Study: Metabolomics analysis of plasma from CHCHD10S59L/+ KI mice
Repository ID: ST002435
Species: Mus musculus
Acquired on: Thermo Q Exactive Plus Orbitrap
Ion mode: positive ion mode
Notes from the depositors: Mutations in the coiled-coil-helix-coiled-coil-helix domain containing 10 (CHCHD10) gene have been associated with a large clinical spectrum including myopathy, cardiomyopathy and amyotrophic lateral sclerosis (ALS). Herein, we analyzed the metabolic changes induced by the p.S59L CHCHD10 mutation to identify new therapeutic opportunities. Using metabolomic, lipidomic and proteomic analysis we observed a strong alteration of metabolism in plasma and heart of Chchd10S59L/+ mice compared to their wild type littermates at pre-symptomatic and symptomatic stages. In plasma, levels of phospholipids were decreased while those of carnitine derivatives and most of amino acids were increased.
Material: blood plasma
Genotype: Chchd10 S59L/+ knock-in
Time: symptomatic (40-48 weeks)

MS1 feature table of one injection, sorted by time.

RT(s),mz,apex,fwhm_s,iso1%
449,200.090,1.2e6,13,-
449,137.069,3.7e5,4,-
449,73.029,2.1e5,7,-
450,74.061,3.7e5,1,-
450,86.061,6.2e5,6,-
450,120.102,9.6e5,13,-
450,100.076,5.5e5,27,-
450,186.113,2.0e5,3,-
451,235.119,1.9e5,3,-
452,748.516,2.7e5,3,44
452,61.041,5.6e5,6,-
452,784.588,3.1e5,4,-
452,782.572,2.6e5,3,-
452,787.607,2.6e5,4,41
452,776.583,2.0e5,5,-
452,780.555,1.9e5,3,56
453,80.949,4.8e5,2,-
453,74.061,3.9e5,8,-
453,102.056,3.1e5,13,-
453,192.061,1.9e5,4,-
453,278.126,2.7e5,5,-
453,73.079,2.2e5,3,-
454,80.949,5.0e5,9,-
454,298.026,4.4e5,6,-
454,178.025,2.7e5,6,-
454,301.112,1.9e5,5,19
454,313.068,1.8e5,5,-
454,61.041,5.2e5,1,-
454,149.024,2.5e5,6,-
454,119.084,2.0e5,5,-
455,750.604,4.8e5,3,-
455,96.081,4.2e5,5,8
455,159.113,2.4e5,6,-
455,80.050,2.2e5,5,-
455,452.129,2.0e5,5,22
456,73.029,2.2e5,5,-
456,751.607,1.8e5,3,-
456,790.563,4.5e5,6,50
456,70.066,3.8e5,6,-
458,95.061,2.4e5,5,-
